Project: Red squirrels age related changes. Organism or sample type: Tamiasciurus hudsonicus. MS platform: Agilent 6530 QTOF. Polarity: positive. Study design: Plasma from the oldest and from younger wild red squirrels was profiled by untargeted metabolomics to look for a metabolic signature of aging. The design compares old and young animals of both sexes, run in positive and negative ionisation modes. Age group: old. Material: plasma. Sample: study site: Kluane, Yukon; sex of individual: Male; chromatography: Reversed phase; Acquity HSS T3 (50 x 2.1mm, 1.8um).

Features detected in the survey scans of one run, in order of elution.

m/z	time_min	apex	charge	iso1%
361.211	21.92	8.4e3	-	-
715.414	21.92	8.1e3	1	48
120.995	21.92	7.4e3	-	-
561.487	21.92	7.4e3	1	41
587.294	21.92	7.2e3	2	61
801.390	21.92	7.2e3	1	50
813.345	21.92	5.5e3	1	46
478.160	21.92	4.3e3	-	-
474.155	21.92	3.9e3	-	-
398.694	21.92	3.3e3	-	-
731.402	21.92	3.1e3	-	-
811.344	21.92	3.1e3	-	-
464.155	21.92	2.9e3	-	-
211.029	21.93	1.3e4	-	-
491.372	21.93	1.1e4	-	-
751.444	21.93	1.0e4	1	48
452.282	21.93	9.8e3	-	-
515.360	21.93	7.2e3	-	-
543.361	21.93	4.4e3	-	-
371.293	21.93	4.3e3	1	38
721.429	21.93	4.2e3	-	-
423.182	21.93	3.5e3	-	-
389.300	21.93	2.9e3	-	-
333.243	21.94	1.3e4	1	24
429.297	21.94	4.6e3	-	-
353.262	21.94	4.1e3	-	-
255.231	21.94	3.7e3	-	-
442.390	21.95	9.1e3	1	34
315.230	21.95	3.8e3	-	-
305.248	21.96	1.2e4	1	26
457.298	21.96	7.2e3	1	41
351.253	21.96	6.6e3	-	-
529.347	21.96	6.0e3	1	34
375.249	21.96	5.1e3	-	-
371.222	21.96	2.9e3	-	-
453.301	21.96	1.7e4	-	-
368.278	21.96	4.9e3	-	-
477.308	21.96	4.1e3	-	-
433.305	21.96	3.2e3	-	-
406.294	21.96	3.1e3	-	-
503.335	21.97	1.1e4	-	-
335.219	21.97	3.8e3	-	-
475.311	21.97	3.4e3	-	-
277.215	21.97	3.2e3	-	-
341.263	21.98	9.1e3	-	-
345.240	21.98	8.4e3	-	-
465.305	21.98	3.0e3	-	-
327.238	21.98	2.9e3	-	-
499.377	21.99	1.5e4	-	-
643.418	21.99	6.5e3	1	51
428.771	21.99	4.7e3	-	-
892.567	21.99	3.6e3	1	55
861.472	21.99	3.4e3	-	-
600.284	22.00	5.0e3	1	39
427.765	22.00	3.3e3	-	-
517.843	22.00	2.9e3	-	-
288.634	22.01	1.9e4	2	32
798.979	22.01	1.5e4	2	90
801.985	22.01	1.3e4	2	101
548.304	22.01	1.2e4	2	53
287.634	22.01	9.6e3	2	35
289.632	22.01	7.7e3	2	44
604.294	22.01	6.1e3	1	47
558.297	22.01	5.1e3	2	35
807.965	22.01	4.1e3	2	85
270.280	22.01	3.9e3	-	-
540.817	22.01	3.0e3	-	-
806.967	22.01	3.0e3	2	87
184.073	22.01	3.5e3	-	-
547.798	22.01	3.4e3	-	-
240.099	22.01	3.0e3	-	-
810.977	22.02	6.1e3	2	87
813.984	22.02	4.4e3	2	95
559.303	22.02	4.3e3	2	43
551.314	22.03	1.3e4	2	56
997.626	22.03	8.8e3	1	60
375.253	22.03	7.3e3	1	25
560.300	22.03	4.6e3	2	60
260.639	22.04	1.0e4	2	27
300.634	22.04	6.7e3	2	42
563.312	22.04	5.1e3	2	58
301.632	22.04	3.1e3	-	-
382.273	22.05	1.4e4	1	25
287.237	22.05	1.4e4	1	20
619.421	22.05	1.4e4	1	41
590.324	22.05	1.2e4	1	31
258.623	22.05	8.4e3	2	28
601.408	22.05	5.5e3	1	43
299.634	22.05	3.7e3	-	-
327.245	22.05	3.6e3	-	-
530.793	22.05	2.9e3	-	-
518.321	22.06	1.3e4	-	-
347.224	22.06	4.5e3	-	-
591.324	22.06	4.2e3	-	-
363.299	22.06	4.1e3	-	-
270.624	22.06	9.2e3	-	-
531.343	22.06	3.9e3	-	-
585.347	22.06	3.8e3	-	-
511.335	22.06	3.1e3	-	-
527.306	22.07	6.0e3	-	-
